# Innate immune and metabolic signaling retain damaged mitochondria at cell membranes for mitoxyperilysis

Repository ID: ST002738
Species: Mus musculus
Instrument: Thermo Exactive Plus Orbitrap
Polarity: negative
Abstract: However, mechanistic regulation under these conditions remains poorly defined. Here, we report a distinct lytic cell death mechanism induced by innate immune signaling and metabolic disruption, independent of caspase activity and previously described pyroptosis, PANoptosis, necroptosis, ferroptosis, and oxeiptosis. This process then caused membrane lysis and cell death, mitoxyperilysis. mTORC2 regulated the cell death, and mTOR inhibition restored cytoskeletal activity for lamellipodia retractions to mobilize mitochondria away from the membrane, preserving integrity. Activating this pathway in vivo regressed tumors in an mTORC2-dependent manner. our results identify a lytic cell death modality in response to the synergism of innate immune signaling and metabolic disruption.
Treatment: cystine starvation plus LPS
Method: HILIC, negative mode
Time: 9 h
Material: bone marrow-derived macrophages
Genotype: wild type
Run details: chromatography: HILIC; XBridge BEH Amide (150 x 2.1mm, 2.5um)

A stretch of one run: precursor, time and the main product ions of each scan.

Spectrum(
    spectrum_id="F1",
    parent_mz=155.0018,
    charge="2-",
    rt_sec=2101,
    ms2=[(50.2204, 13), (58.3371, 12), (59.0132, 32), (72.9926, 18), (82.8865, 15), (82.9193, 12), (92.8357, 15), (96.9596, 16), (111.2931, 15), (113.0611, 14), (124.3540, 14), (143.6908, 15), (143.8558, 15), (172.9580, 100)]
)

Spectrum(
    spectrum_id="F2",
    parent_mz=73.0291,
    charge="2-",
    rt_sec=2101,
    ms2=[(52.8012, 1), (54.9883, 1), (58.6033, 1), (60.1169, 1), (60.9721, 1), (70.9192, 1), (73.0291, 100), (84.8880, 1)]
)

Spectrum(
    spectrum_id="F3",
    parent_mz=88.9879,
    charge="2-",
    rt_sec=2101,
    ms2=[(54.8593, 3), (59.0133, 100), (60.9925, 39), (63.0144, 3), (69.7992, 4), (70.0023, 4), (78.6460, 3), (82.6034, 3), (88.9878, 23), (97.1399, 4)]
)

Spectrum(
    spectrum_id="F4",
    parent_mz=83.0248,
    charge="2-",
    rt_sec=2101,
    ms2=[(50.9702, 4), (53.8101, 3), (58.5508, 4), (59.1870, 4), (61.7849, 4), (64.3863, 4), (65.0140, 9), (66.6445, 4), (68.0013, 6), (79.5066, 4), (80.9903, 5), (83.0248, 100), (95.6232, 4), (101.4520, 5)]
)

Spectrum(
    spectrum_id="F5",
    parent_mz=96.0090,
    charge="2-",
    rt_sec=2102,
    ms2=[(50.4507, 5), (50.8513, 5), (52.0186, 37), (52.3636, 5), (55.3826, 5), (56.2483, 5), (58.1054, 5), (62.7013, 5), (64.5994, 6), (66.2398, 6), (68.0137, 12), (71.2530, 5), (77.9693, 50), (85.4972, 7), (92.6917, 6), (94.2293, 6), (96.0090, 100), (99.9147, 6), (100.8602, 6), (105.0553, 6), (108.0735, 6), (114.5767, 6)]
)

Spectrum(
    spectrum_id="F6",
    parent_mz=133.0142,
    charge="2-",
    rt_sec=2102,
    ms2=[(59.0133, 2), (71.0134, 43), (72.9927, 9), (89.0242, 7), (115.0037, 100), (133.0143, 41)]
)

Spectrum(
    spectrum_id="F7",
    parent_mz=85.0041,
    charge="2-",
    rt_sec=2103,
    ms2=[(51.5385, 1), (51.5932, 1), (56.7950, 1), (57.9928, 10), (63.5396, 1), (65.8319, 1), (68.1370, 1), (71.7889, 1), (72.4047, 1), (75.2347, 1), (77.8356, 1), (78.0017, 1), (81.2722, 1), (85.0041, 100)]
)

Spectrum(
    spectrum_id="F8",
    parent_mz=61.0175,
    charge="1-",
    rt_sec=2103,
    ms2=[(60.9881, 8), (60.9926, 3), (61.0175, 100)]
)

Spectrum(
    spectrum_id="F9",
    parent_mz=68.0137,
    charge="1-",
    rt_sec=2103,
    ms2=[(50.0029, 57), (65.9980, 2), (68.0137, 100)]
)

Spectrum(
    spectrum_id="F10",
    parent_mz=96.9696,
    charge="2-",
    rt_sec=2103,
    ms2=[(78.9587, 100), (96.9696, 18)]
)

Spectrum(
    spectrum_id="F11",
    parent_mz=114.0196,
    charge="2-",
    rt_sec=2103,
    ms2=[(52.0185, 10), (52.9040, 2), (61.9177, 2), (64.1615, 2), (65.5738, 2), (68.0860, 2), (72.0088, 3), (72.9928, 18), (84.7165, 3), (96.0090, 100), (103.7943, 2), (114.0197, 15), (123.7931, 2)]
)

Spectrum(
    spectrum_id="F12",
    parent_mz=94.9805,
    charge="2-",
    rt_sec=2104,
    ms2=[(76.9697, 100), (94.9805, 58)]
)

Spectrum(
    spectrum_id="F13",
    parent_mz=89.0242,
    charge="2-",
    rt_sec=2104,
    ms2=[(50.9634, 5), (55.1423, 4), (56.8477, 4), (57.2665, 4), (59.0132, 100), (59.1665, 5), (60.9926, 61), (89.0243, 75)]
)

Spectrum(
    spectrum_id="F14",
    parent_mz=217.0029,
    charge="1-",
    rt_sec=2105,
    ms2=[(59.0133, 100), (174.9925, 39), (217.0029, 7)]
)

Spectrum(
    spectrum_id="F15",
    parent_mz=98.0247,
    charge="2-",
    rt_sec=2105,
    ms2=[(50.2348, 1), (50.6285, 1), (67.0760, 1), (70.0295, 1), (70.5099, 1), (71.5524, 1), (72.8949, 1), (98.0247, 100), (107.3350, 1)]
)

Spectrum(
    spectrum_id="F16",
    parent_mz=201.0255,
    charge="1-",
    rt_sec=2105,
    ms2=[(59.0133, 100), (157.0356, 8), (159.0150, 4), (201.0255, 6)]
)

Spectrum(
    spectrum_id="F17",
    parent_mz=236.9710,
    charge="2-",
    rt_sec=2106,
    ms2=[(59.0133, 100), (78.9587, 7), (133.9681, 8), (176.9711, 12), (177.9580, 3), (194.9817, 80)]
)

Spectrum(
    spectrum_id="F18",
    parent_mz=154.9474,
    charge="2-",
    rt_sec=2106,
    ms2=[(53.8722, 1), (57.1980, 1), (66.3467, 1), (69.7679, 1), (72.9928, 1), (74.9490, 1), (81.9136, 1), (82.9984, 1), (84.1104, 1), (93.2635, 1), (100.9520, 1), (104.0245, 1), (111.0198, 1), (121.2234, 1), (132.4340, 1), (139.8136, 1), (150.4538, 1), (154.9475, 100), (172.9581, 7)]
)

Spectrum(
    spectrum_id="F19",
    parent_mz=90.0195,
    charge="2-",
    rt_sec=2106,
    ms2=[(50.2359, 15), (50.3236, 14), (51.9984, 15), (53.8470, 13), (60.2793, 15), (63.4880, 16), (65.2497, 17), (66.9538, 15), (77.1817, 19), (84.5688, 16), (90.0195, 100), (94.1948, 17), (100.9056, 22), (101.7973, 17)]
)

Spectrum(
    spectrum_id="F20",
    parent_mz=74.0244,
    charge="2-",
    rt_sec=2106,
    ms2=[(51.9547, 3), (52.4651, 2), (57.9929, 58), (60.7366, 3), (61.2510, 3), (61.5645, 3), (65.1023, 3), (71.6397, 3), (74.0243, 100), (79.8838, 3), (82.0539, 3), (84.0376, 3), (87.2104, 3), (88.0753, 3)]
)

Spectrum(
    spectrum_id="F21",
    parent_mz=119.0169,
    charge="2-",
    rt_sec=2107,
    ms2=[(54.4127, 1), (55.7235, 1), (56.4300, 1), (60.9745, 2), (62.0689, 1), (71.6759, 1), (73.0291, 5), (75.0083, 8), (75.0333, 3), (76.9697, 38), (80.4641, 1), (88.1328, 1), (94.9805, 13), (101.0065, 2), (117.0013, 1), (119.0170, 100), (131.0821, 1), (132.8325, 1), (136.4097, 1), (137.0275, 1)]
)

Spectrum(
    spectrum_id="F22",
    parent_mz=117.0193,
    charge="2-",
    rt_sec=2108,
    ms2=[(73.0291, 100), (99.0087, 10), (117.0193, 23)]
)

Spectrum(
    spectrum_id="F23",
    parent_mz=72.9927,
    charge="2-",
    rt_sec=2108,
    ms2=[(53.1707, 1), (65.0731, 1), (70.9293, 1), (72.9927, 100), (78.8622, 1), (88.2778, 1)]
)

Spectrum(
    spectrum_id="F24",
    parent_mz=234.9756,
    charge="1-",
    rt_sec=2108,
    ms2=[(59.0133, 100), (131.9727, 12), (175.9627, 7)]
)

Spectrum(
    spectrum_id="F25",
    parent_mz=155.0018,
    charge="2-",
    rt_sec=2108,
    ms2=[(56.7460, 11), (59.0132, 65), (71.3542, 12), (71.6684, 13), (72.9927, 29), (73.1788, 12), (73.6037, 12), (73.8130, 15), (76.7513, 13), (77.8767, 12), (79.0210, 14), (84.0452, 21), (86.3588, 12), (89.9727, 12), (90.9596, 15), (99.4230, 14), (118.7054, 15), (119.9608, 15), (120.5357, 14), (134.4702, 16), (146.8315, 18), (172.9580, 100)]
)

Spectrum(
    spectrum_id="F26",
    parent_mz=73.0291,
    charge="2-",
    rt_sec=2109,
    ms2=[(52.9184, 1), (60.3790, 1), (63.8877, 1), (73.0291, 100), (75.3020, 1), (79.5023, 1), (79.9904, 1), (84.5929, 1)]
)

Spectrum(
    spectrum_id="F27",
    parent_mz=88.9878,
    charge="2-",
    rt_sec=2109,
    ms2=[(53.6306, 3), (59.0133, 100), (59.4458, 3), (60.9925, 45), (62.2342, 3), (62.4965, 3), (63.0963, 3), (63.1021, 4), (67.3787, 4), (68.0492, 4), (71.2699, 4), (72.9585, 3), (72.9948, 4), (73.4607, 3), (85.6843, 4), (88.9877, 30), (108.6407, 4)]
)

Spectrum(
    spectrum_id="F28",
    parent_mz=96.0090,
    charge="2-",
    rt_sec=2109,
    ms2=[(52.0186, 42), (52.1124, 5), (64.9613, 6), (68.0137, 31), (70.5655, 5), (77.9693, 46), (80.7573, 6), (81.2280, 6), (85.3415, 7), (96.0091, 100), (103.8647, 6), (111.4915, 7)]
)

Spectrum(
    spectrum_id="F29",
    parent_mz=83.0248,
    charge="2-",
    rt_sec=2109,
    ms2=[(65.0141, 7), (67.2368, 4), (69.2868, 4), (71.0351, 4), (75.0644, 4), (77.4267, 4), (78.9065, 5), (81.1732, 4), (83.0248, 100), (84.9900, 4), (96.3451, 4)]
)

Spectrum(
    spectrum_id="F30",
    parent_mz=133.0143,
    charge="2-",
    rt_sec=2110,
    ms2=[(59.0133, 3), (71.0134, 44), (72.9928, 9), (89.0242, 7), (115.0037, 100), (133.0143, 43)]
)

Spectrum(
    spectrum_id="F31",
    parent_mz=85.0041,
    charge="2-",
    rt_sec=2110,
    ms2=[(57.9928, 8), (59.0132, 1), (60.6792, 1), (63.1240, 1), (69.2001, 1), (75.4117, 1), (75.5485, 1), (78.6594, 1), (85.0041, 100), (89.3972, 1), (95.6570, 1), (96.7839, 1), (101.9939, 1)]
)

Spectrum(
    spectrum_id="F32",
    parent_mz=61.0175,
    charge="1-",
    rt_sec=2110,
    ms2=[(60.9880, 8), (60.9925, 4), (61.0175, 100)]
)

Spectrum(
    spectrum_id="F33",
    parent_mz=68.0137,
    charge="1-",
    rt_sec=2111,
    ms2=[(50.0029, 61), (65.9980, 3), (68.0137, 100)]
)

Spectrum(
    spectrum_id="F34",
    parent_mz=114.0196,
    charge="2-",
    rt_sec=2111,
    ms2=[(52.0186, 10), (72.9927, 15), (90.1294, 2), (96.0090, 100), (114.0196, 15)]
)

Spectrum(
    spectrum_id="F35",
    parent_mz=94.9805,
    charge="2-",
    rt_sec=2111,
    ms2=[(76.9697, 100), (94.9805, 49)]
)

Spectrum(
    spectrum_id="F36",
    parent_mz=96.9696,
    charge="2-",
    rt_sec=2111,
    ms2=[(78.9587, 100), (96.9696, 20)]
)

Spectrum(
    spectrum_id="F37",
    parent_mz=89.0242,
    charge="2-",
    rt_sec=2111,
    ms2=[(52.7913, 4), (59.0132, 100), (60.9926, 49), (65.3750, 4), (69.9439, 5), (71.0241, 4), (71.8938, 5), (74.1702, 4), (75.9666, 5), (89.0242, 65), (101.2844, 4), (102.0413, 4)]
)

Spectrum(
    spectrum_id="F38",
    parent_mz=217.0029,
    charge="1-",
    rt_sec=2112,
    ms2=[(59.0133, 100), (174.9926, 43), (217.0031, 7)]
)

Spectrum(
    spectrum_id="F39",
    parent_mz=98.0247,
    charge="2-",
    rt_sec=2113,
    ms2=[(54.0083, 1), (62.1881, 1), (67.0709, 1), (80.0201, 1), (81.4459, 1), (98.0247, 100)]
)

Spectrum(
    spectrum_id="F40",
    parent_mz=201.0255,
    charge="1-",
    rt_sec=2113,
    ms2=[(59.0133, 100), (157.0356, 8), (159.0151, 4), (201.0255, 5)]
)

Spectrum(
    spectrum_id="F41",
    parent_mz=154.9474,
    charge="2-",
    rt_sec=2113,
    ms2=[(57.3378, 1), (57.3849, 1), (57.4278, 1), (59.0132, 4), (70.6132, 1), (72.9928, 2), (85.0321, 1), (87.1077, 1), (96.5103, 1), (132.4832, 1), (135.9846, 1), (138.4128, 1), (142.1230, 1), (142.3669, 1), (147.8354, 1), (149.9714, 1), (154.9475, 100), (156.4803, 1), (161.2104, 1), (170.5211, 1), (172.9578, 6)]
)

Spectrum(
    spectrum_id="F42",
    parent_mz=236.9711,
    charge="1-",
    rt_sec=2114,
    ms2=[(59.0133, 100), (78.9588, 2), (133.9683, 8), (176.9711, 11), (177.9579, 5), (194.9817, 86)]
)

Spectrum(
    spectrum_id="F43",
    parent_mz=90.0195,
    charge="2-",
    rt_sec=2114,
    ms2=[(52.9049, 21), (54.1354, 20), (58.4371, 22), (62.8891, 24), (75.1784, 23), (90.0195, 100)]
)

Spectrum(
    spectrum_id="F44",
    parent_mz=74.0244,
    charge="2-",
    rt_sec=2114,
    ms2=[(50.8899, 2), (51.0075, 2), (51.8131, 3), (52.1928, 2), (52.3995, 2), (54.2056, 2), (56.1072, 3), (57.9929, 50), (58.0054, 15), (58.8093, 3), (72.2808, 3), (74.0244, 100), (76.1674, 3), (77.6971, 3), (82.6448, 3), (82.8955, 3)]
)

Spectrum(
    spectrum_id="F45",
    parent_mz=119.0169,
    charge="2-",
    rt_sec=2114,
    ms2=[(51.2100, 1), (52.9582, 1), (53.5157, 1), (56.9253, 1), (59.9666, 1), (60.9745, 2), (62.4798, 1), (65.2912, 1), (73.0291, 3), (75.0083, 3), (75.0333, 2), (76.9697, 39), (83.7462, 1), (86.1889, 1), (94.9804, 9), (101.4452, 1), (105.7645, 1), (117.0012, 2), (119.0170, 100)]
)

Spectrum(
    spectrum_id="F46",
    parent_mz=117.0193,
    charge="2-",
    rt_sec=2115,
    ms2=[(73.0291, 100), (99.0088, 11), (117.0194, 22)]
)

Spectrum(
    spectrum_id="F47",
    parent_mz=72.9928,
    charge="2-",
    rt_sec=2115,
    ms2=[(53.0858, 1), (56.4349, 1), (63.6275, 1), (72.9927, 100), (82.9967, 1)]
)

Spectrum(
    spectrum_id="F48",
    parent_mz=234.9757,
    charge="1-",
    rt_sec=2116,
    ms2=[(59.0133, 100), (131.9728, 9), (175.9627, 6)]
)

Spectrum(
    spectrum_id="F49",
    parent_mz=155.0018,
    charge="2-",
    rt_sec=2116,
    ms2=[(58.1052, 16), (59.0132, 89), (60.0456, 16), (72.9928, 32), (74.8696, 18), (76.3816, 19), (76.5568, 19), (77.4577, 18), (78.3056, 20), (81.8734, 20), (83.9247, 19), (89.0815, 19), (99.5661, 19), (172.9580, 100)]
)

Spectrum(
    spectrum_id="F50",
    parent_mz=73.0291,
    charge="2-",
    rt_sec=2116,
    ms2=[(51.1913, 1), (73.0291, 100), (79.7180, 1), (83.9336, 1), (88.6569, 1), (89.7897, 1)]
)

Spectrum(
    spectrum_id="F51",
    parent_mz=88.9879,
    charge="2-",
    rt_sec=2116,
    ms2=[(50.7715, 4), (51.0542, 3), (52.4873, 3), (54.5850, 3), (59.0133, 100), (60.9925, 47), (62.6135, 4), (63.0339, 4), (65.2503, 4), (66.6669, 4), (68.1600, 5), (68.7625, 3), (81.7796, 4), (82.3494, 4), (88.9879, 23), (108.1724, 4), (108.4972, 5)]
)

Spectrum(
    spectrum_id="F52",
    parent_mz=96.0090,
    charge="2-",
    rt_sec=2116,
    ms2=[(52.0186, 42), (55.0648, 5), (56.4364, 5), (58.2654, 5), (63.3661, 5), (68.0137, 27), (68.0408, 6), (69.5347, 6), (69.7638, 6), (72.6080, 6), (75.9528, 6), (77.9693, 43), (84.3222, 6), (92.3942, 6), (96.0090, 100), (105.0318, 5), (107.5952, 6), (111.0144, 6)]
)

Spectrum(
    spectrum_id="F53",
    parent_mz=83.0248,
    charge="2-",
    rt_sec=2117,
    ms2=[(51.4882, 4), (65.0140, 12), (76.9267, 5), (83.0248, 100)]
)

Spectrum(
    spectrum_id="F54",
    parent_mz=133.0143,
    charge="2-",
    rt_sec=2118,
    ms2=[(59.0132, 3), (71.0134, 42), (72.9928, 10), (89.0242, 7), (115.0037, 100), (133.0143, 40)]
)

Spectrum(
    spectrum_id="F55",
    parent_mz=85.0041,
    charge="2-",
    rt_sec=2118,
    ms2=[(50.0193, 1), (50.7998, 1), (54.3149, 1), (54.4231, 1), (57.9929, 10), (58.3036, 1), (64.7933, 1), (76.8742, 1), (79.7828, 1), (85.0041, 100), (88.2755, 1), (104.1575, 1)]
)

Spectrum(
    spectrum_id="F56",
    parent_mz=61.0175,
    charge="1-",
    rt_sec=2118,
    ms2=[(60.9881, 7), (60.9926, 4), (61.0176, 100)]
)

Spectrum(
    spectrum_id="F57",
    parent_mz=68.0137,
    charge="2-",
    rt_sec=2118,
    ms2=[(50.0029, 60), (65.9981, 3), (68.0137, 100)]
)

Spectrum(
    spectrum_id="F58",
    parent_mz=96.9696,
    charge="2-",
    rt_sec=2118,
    ms2=[(78.9587, 100), (96.9696, 20)]
)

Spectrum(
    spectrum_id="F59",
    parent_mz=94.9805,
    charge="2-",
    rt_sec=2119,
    ms2=[(76.9697, 100), (94.9806, 67)]
)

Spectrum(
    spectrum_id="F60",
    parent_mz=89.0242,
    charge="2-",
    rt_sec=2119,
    ms2=[(52.1083, 3), (54.3352, 4), (54.6005, 4), (57.5187, 4), (58.0064, 3), (59.0133, 100), (60.9925, 47), (63.6162, 4), (63.9704, 4), (71.1602, 4), (84.5842, 4), (89.0243, 53), (104.5621, 4), (108.4682, 4)]
)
